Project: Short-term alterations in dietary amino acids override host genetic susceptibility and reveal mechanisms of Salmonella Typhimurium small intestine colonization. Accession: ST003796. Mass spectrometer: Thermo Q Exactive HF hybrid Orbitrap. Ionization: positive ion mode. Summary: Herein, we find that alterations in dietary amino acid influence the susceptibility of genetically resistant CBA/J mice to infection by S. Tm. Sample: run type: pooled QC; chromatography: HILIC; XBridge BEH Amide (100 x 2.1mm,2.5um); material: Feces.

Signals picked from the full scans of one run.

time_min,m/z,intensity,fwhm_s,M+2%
1.24,297.0825,4.7e6,4,15
1.24,223.0637,4.3e6,4,-
1.24,378.2122,7.6e6,4,2
1.24,389.1117,7.6e6,4,17
1.24,463.1305,7.3e6,4,22
1.25,480.1572,6.6e6,4,20
1.25,452.2490,4.0e6,5,-
1.25,371.1012,5.1e6,5,17
1.25,362.2172,4.1e6,5,-
1.26,554.1760,9.8e6,4,-
1.27,555.1760,4.0e6,4,-
1.29,334.1859,7.3e6,5,-
1.29,408.2227,4.4e6,4,-
1.30,297.2424,1.2e7,4,2
1.30,315.2529,1.1e7,4,2
1.30,279.2318,6.9e6,4,-
1.30,228.1959,4.2e6,5,-
1.33,255.0651,8.9e6,4,-
1.33,628.1945,6.8e6,4,29
1.34,351.0168,5.0e6,4,4
1.38,244.1908,1.0e7,4,-
1.38,226.1802,9.4e6,3,-
1.39,207.1592,2.3e7,4,1
1.39,224.1857,8.0e6,4,-
1.39,595.3491,1.5e7,4,-
1.39,593.3333,7.4e6,4,-
1.40,290.1597,3.9e6,4,-
1.44,335.0219,6.3e6,4,5
1.45,441.2020,4.8e6,4,3
1.45,251.1853,8.4e6,4,-
1.46,354.3366,4.8e6,4,3
1.49,394.2258,3.8e6,5,-
1.51,356.3522,1.0e7,4,-
1.52,370.3315,4.4e6,4,2
1.54,577.3735,1.0e7,4,7
1.54,426.3212,5.6e6,4,5
1.54,347.2982,4.2e8,4,2
1.54,496.3397,5.2e7,4,-
1.54,520.3398,1.5e7,4,4
1.54,522.3555,1.1e7,4,-
1.54,596.4158,1.1e7,3,4
1.54,564.3564,9.9e6,3,6
1.54,594.3999,6.8e6,4,-
1.54,358.3677,6.3e6,4,-
1.54,524.3712,6.0e6,4,-
1.55,550.3408,1.2e7,4,6
1.55,130.1591,7.9e6,3,-
1.55,497.3431,1.4e7,4,-
1.56,515.3151,3.5e7,4,-
1.56,498.2883,1.1e7,4,-
1.56,513.2993,4.3e6,4,-
1.57,100.0758,4.4e6,4,-
1.59,517.3306,7.8e7,5,5
1.59,500.3039,4.9e7,5,4
1.59,999.6005,5.3e6,4,18
1.59,464.2829,2.3e7,5,5
1.59,482.2934,2.0e7,5,4
1.59,496.2727,1.0e7,5,-
1.60,514.2834,5.6e6,5,-
1.61,531.3098,3.5e7,6,5
1.62,228.1231,7.3e6,3,-
1.64,247.1080,4.6e6,3,-
1.65,228.1231,9.8e6,4,1
1.77,577.3734,4.8e6,5,8
1.80,247.1080,7.6e6,9,-
1.80,347.2981,2.0e8,4,2
1.81,130.1591,4.4e6,2,-
1.83,397.1791,4.6e6,4,5
1.84,247.1079,5.5e7,2,5
1.85,564.3563,5.1e6,4,-
1.85,229.0975,7.9e6,4,4
1.85,195.1228,3.8e6,2,-
1.86,248.1114,5.4e6,5,5
1.86,493.2085,2.1e7,4,-
1.87,123.0552,4.5e6,1,-
1.88,123.0552,1.3e7,1,-
1.90,123.0552,2.4e7,2,-
1.91,195.1228,1.3e7,3,-
1.91,239.1489,5.7e6,3,-
1.92,239.1489,5.6e6,1,1
1.93,123.0552,3.0e7,1,-
1.93,195.1228,1.4e7,1,1
1.94,239.1489,5.4e6,3,-
1.96,123.0552,2.9e7,3,-
1.99,151.0965,3.8e6,1,-
2.00,550.3408,5.0e6,14,-
2.09,515.3151,1.5e7,14,4
2.09,498.2883,5.4e6,14,-
2.12,522.3555,1.5e7,14,-
2.17,520.3398,1.3e7,13,-
2.18,521.3430,3.8e6,13,-
2.19,496.3397,8.4e7,12,4
2.19,524.3710,4.3e7,13,-
2.19,220.1180,7.2e6,3,1
2.21,220.1180,6.0e6,2,-
2.33,139.0503,6.8e6,1,-
2.34,482.3240,6.8e6,13,-
2.36,139.0502,2.7e7,2,-
2.37,517.3306,7.2e7,18,5
2.37,500.3038,4.2e7,16,5
2.37,496.2728,1.2e7,15,-
2.37,514.2834,7.9e6,14,5
2.38,139.0502,3.5e7,1,-
2.38,999.6003,4.1e6,15,-
2.40,483.2968,4.2e6,22,-
2.42,464.2829,2.1e7,21,-
2.42,482.2935,1.5e7,22,-
2.43,532.3131,1.7e7,18,-
2.45,139.0502,2.5e7,2,-
2.45,531.3097,5.8e7,22,-
2.45,500.2491,2.3e7,9,-
2.56,503.3147,5.4e6,15,-
2.76,486.2333,1.3e7,10,4
2.76,74.0964,4.9e6,4,-
2.78,136.0618,5.1e6,2,-
2.79,74.0964,6.1e6,3,-
2.81,252.1090,3.4e7,7,-
2.81,136.0618,5.7e6,3,-
2.83,74.0964,6.0e6,6,-
2.83,253.1123,3.7e6,9,-
2.86,493.2808,2.6e7,13,5
3.07,1032.5931,1.9e7,18,-
3.08,279.1702,4.2e6,8,-
3.10,535.3212,1.3e7,21,-
3.13,462.2670,5.7e6,22,-
3.13,533.3253,3.3e8,21,5
3.13,498.2883,3.5e7,20,-
3.13,481.2812,1.5e7,38,-
3.15,1031.5900,3.1e7,18,-
3.17,137.0458,1.1e7,8,-
3.17,1048.6165,3.9e6,17,-
3.17,480.2778,5.1e7,38,-
3.17,536.3244,3.8e6,21,-
3.19,184.0639,3.8e6,3,-
3.22,184.0639,4.8e6,6,-
3.23,514.2833,7.1e6,19,-
3.24,184.0640,5.1e6,2,-
3.25,245.1860,1.1e7,11,-
3.27,433.1340,5.3e6,5,4
3.28,114.0661,6.7e7,2,-
3.28,114.0661,8.7e7,1,-
3.30,114.0661,1.7e8,1,-
3.36,227.1251,3.0e7,3,1
3.36,115.0694,1.6e7,4,-
3.36,529.2942,6.7e6,14,-
3.36,115.0631,4.0e6,5,-
3.37,114.0661,3.6e8,4,-
3.37,115.0631,3.7e6,2,-
3.39,114.0661,3.5e8,2,-
3.43,115.0694,1.0e7,2,-
3.44,629.3575,5.7e6,11,-
3.45,137.0458,5.4e6,3,-
3.47,137.0459,5.3e6,2,-
3.53,533.3478,4.3e6,13,-
3.68,533.3253,8.0e8,22,4
3.68,516.2989,1.0e8,33,5
3.68,498.2883,5.7e7,22,-
3.68,1031.5899,5.7e7,20,-
3.68,463.2704,5.1e6,21,-
3.71,1048.6165,2.0e7,20,-
3.71,535.3310,3.8e7,22,-
3.71,499.2917,1.6e7,21,-
3.73,533.3014,6.2e6,20,-
3.73,133.3291,5.3e6,10,-
3.74,104.1070,3.7e7,1,-
3.74,1033.5949,1.3e7,20,-
3.74,536.3342,4.5e6,21,-
3.75,462.2670,1.9e7,21,-
3.76,104.1070,7.1e7,1,-
3.76,533.3060,5.4e6,13,-
3.78,104.1070,1.4e8,1,-
3.80,104.1071,2.2e8,1,-
3.80,533.3494,3.9e6,5,-
3.81,104.1070,3.0e8,1,-
3.82,104.1070,4.2e8,1,-
3.83,104.1070,5.0e8,1,-
3.84,104.1070,7.0e8,2,-
3.86,105.1104,3.7e7,1,-
3.87,104.1070,7.5e8,3,-
3.89,104.1070,7.3e8,2,-
3.93,104.1070,5.7e8,3,-
3.94,148.1332,8.3e6,3,-
3.94,231.1703,5.0e6,7,-
3.95,104.1070,3.7e8,3,-
3.97,148.1332,1.0e7,2,-
3.98,632.4048,8.3e6,6,5
3.98,574.3518,4.9e6,7,-
3.99,148.1332,1.1e7,2,1
4.00,76.0758,9.1e6,2,-
4.02,76.0758,8.9e6,1,-
4.03,104.1070,4.8e7,3,-
4.09,104.1071,1.9e7,1,-
4.10,104.1070,2.2e7,3,-
4.13,104.1071,1.2e7,1,-
4.14,231.1704,5.8e6,3,-
4.14,112.0504,4.3e6,2,-
4.15,112.0504,5.5e6,1,-
4.16,104.1071,1.0e7,7,-
4.16,112.0504,9.3e6,1,-
4.16,231.1704,6.0e6,4,1
4.17,112.0504,1.5e7,2,-
4.20,140.0707,3.8e6,7,-
4.21,228.0979,4.0e6,2,-
4.21,112.0504,2.4e7,2,-
4.23,112.0504,2.5e7,2,-
4.23,228.0979,4.2e6,5,-
4.26,112.0504,2.4e7,3,-
4.26,455.1884,2.2e7,8,3
4.27,137.0459,6.0e6,2,-
4.29,137.0459,9.7e6,1,-
4.30,112.0504,1.9e7,2,-
4.30,528.3169,5.5e6,12,-
4.30,496.1786,5.4e6,5,3
4.31,141.0340,4.6e6,3,-
4.31,137.0459,1.3e7,2,-
4.31,160.1333,6.2e6,2,-
4.32,526.3140,1.5e7,7,-
4.32,269.0880,5.1e6,7,-
4.33,112.0504,9.2e6,2,-
4.33,160.1333,8.5e6,2,-
4.33,141.0339,4.9e6,1,-
4.34,137.0459,1.4e7,1,-
4.37,160.1333,1.3e7,4,-
4.37,328.1363,4.6e6,5,1
4.40,137.0458,6.8e6,1,-
4.44,229.1548,8.0e6,3,-
4.46,152.0568,6.3e6,1,-
4.47,229.1547,1.2e7,2,1
4.49,152.0567,2.6e7,1,-
4.51,152.0567,3.8e7,1,-
4.51,563.3360,9.1e6,8,5
4.51,461.1077,9.2e6,5,4
4.51,546.3095,8.5e6,8,4
4.52,152.0567,3.8e7,2,-
4.52,268.1040,1.5e7,6,-
4.52,120.1019,3.7e6,9,-
4.52,431.0972,3.3e7,6,3
4.53,138.0550,5.2e6,4,-
4.56,182.0813,4.3e6,1,-
4.59,152.0567,1.7e7,1,-
4.59,182.0813,6.7e6,2,-
4.62,182.0813,7.9e6,4,1
4.63,137.0710,5.7e6,1,-
4.65,137.0710,1.0e7,1,-
4.67,137.0710,1.6e7,1,-
4.71,146.0925,6.2e6,1,-
4.71,204.1231,3.0e7,3,1
4.71,137.0710,2.4e7,1,-
4.71,146.0924,5.2e6,1,-
4.72,137.0711,2.4e7,1,-
4.75,146.0925,1.2e7,2,1
4.76,205.0972,1.7e7,2,-
4.76,166.0864,6.5e6,1,-
4.76,120.0808,5.4e6,1,-
4.77,146.0925,1.1e7,4,-
4.77,166.0863,2.1e7,1,-
4.78,120.0807,1.2e7,1,-
4.83,120.0808,7.0e7,1,-
4.83,189.0740,6.1e6,3,-
4.83,205.0972,6.3e7,7,-
4.83,188.0706,4.6e7,7,1
4.83,174.1365,1.3e7,2,-
4.83,409.1868,5.3e6,5,3
4.84,120.0807,9.2e7,1,-
4.84,208.1160,8.8e6,5,-
4.84,191.0894,5.7e6,7,-
4.86,217.1547,1.1e7,5,-
4.86,128.1310,5.4e6,1,-
4.86,120.0807,1.0e8,2,-
4.86,167.0896,2.3e7,1,-
4.87,166.0863,2.3e8,7,-
4.87,120.0807,1.1e8,4,-
4.88,235.1189,3.7e6,5,-
4.88,174.1365,2.2e7,3,-
4.88,103.0543,9.4e6,2,-
4.90,167.0897,1.9e7,2,-
4.90,121.0842,7.8e6,1,-
4.90,128.1309,7.1e6,4,-
4.91,132.1019,1.8e7,1,-
4.91,167.0897,1.5e7,1,-
4.92,86.0968,7.8e6,1,-
4.93,132.1019,5.5e7,1,-
4.94,146.1176,8.2e6,3,-
4.95,86.0968,2.6e7,1,-
4.95,132.1019,1.4e8,1,-
4.95,86.0969,3.1e7,1,-
4.97,86.0968,4.9e7,1,-
4.98,132.1019,2.2e8,1,-
4.98,86.0968,6.6e7,2,-
4.99,86.0969,6.3e7,1,-
5.00,132.1019,2.8e8,1,-
5.00,263.1390,8.2e6,7,-
5.01,87.1002,4.2e6,6,-
5.01,132.1019,2.6e8,2,1
5.02,86.0968,6.6e7,1,-
5.03,132.1019,2.3e8,1,-
5.04,86.0969,7.2e7,4,-
5.04,628.4028,4.4e6,5,6
5.06,132.1019,1.5e8,2,-
5.09,132.1019,6.3e7,2,-
5.11,254.1611,2.9e7,3,-
5.11,229.1548,5.1e6,5,-
5.13,254.1610,3.1e7,3,1
5.14,132.1019,2.1e7,4,-
5.16,611.2666,1.1e7,6,4
5.16,565.1552,4.1e6,6,7
5.18,118.0862,4.2e6,2,-
5.19,943.5256,8.1e6,5,17
5.21,132.1019,1.6e7,3,-
5.21,229.1547,8.7e6,14,-
5.25,132.1019,1.1e8,3,-
5.25,86.0968,3.1e7,2,-
5.26,86.0968,3.6e7,1,-
5.27,215.1390,1.9e7,5,-
5.29,86.0968,5.8e7,2,-
5.29,132.1018,1.5e8,2,-
5.29,86.0968,5.8e7,1,-
5.30,86.0968,6.1e7,3,-
5.31,132.1018,1.4e8,2,-
5.32,203.1391,1.6e7,4,1
5.32,513.2993,4.9e6,5,4
5.33,132.1019,1.1e8,2,-
5.37,577.3345,4.8e6,3,6
5.41,132.1020,7.5e6,1,-
5.48,122.9245,8.4e6,2,-
5.49,122.9244,9.2e6,1,16
5.49,118.0861,1.7e7,1,-
5.49,156.0421,8.1e6,2,-
5.50,290.8472,5.2e6,5,29
5.50,118.0861,4.8e7,1,-
5.53,156.0421,7.4e7,2,8
5.53,133.0318,4.6e6,1,-
5.55,118.0861,4.0e8,2,-
5.57,150.0584,3.7e7,2,5
5.57,133.0318,1.1e7,3,-
5.57,118.0860,4.3e8,2,-
5.57,273.1209,9.6e6,4,7
5.58,150.0584,3.7e7,2,1
5.58,235.1652,3.7e6,4,-
5.60,118.0861,3.8e8,2,-
5.68,118.0861,2.6e7,2,-
5.71,189.1234,1.1e7,5,-
5.71,497.1334,6.6e6,4,-
5.71,271.1399,6.6e6,5,-
5.71,261.1444,3.7e6,4,-
5.72,613.2822,3.0e7,7,7
5.72,165.1314,9.1e6,1,-
5.72,215.1391,3.8e6,6,-
5.72,259.0924,1.5e7,4,-
5.73,171.1689,4.5e8,4,1
5.73,162.1125,5.0e7,4,1
5.73,229.1547,2.0e7,4,-
5.73,170.1628,4.5e6,4,-
5.73,163.1158,3.9e6,4,-
5.75,153.1585,6.9e6,2,-
5.76,172.1722,1.9e7,1,-
5.77,172.1724,1.0e7,2,-
5.77,153.1584,9.6e6,3,-
5.79,153.1585,8.9e6,3,-
5.79,74.0964,3.9e6,5,-
5.81,265.1118,7.3e6,6,5
5.89,695.3782,4.5e6,6,6
5.90,171.1690,6.1e6,2,-
5.92,118.0861,1.2e7,3,-
5.92,72.0808,6.2e6,2,-
5.94,72.0808,1.0e7,1,-
5.94,182.0813,2.3e7,1,-
5.94,136.0758,3.7e6,1,-
5.96,118.0861,5.3e7,2,-
5.97,72.0808,2.1e7,3,-
5.97,126.1364,5.1e6,2,-
5.98,171.1690,9.4e6,5,-
5.98,323.1825,7.8e6,5,1
5.99,118.0861,7.3e7,3,-
5.99,182.0812,7.2e7,3,-
5.99,282.1196,6.2e6,4,-
5.99,123.0439,4.3e6,3,-
6.00,72.0807,2.3e7,2,-
6.00,165.0547,1.5e7,3,-
6.01,72.0808,2.4e7,1,-
6.01,182.0812,8.2e7,3,1
6.01,136.0757,1.4e7,6,-
6.02,123.0440,5.1e6,2,-
6.02,118.0861,7.7e7,2,1
6.02,72.0808,2.6e7,3,-
6.02,126.1364,8.4e6,2,-
6.04,171.1689,1.8e7,3,-
6.04,126.1364,9.1e6,1,-
6.06,126.1364,9.4e6,1,1
6.06,695.3780,8.0e6,5,6
6.06,118.0861,7.5e7,4,-
6.06,171.1690,3.1e7,1,-
6.06,328.1389,1.3e7,5,2
6.06,367.1498,9.9e6,6,-
6.07,72.0808,2.0e7,2,-
6.07,116.0705,6.2e6,1,-
6.07,229.1547,2.1e7,7,1
6.08,171.1689,5.0e7,1,-
6.09,162.1125,4.7e6,2,-
6.09,72.0808,9.3e6,2,-
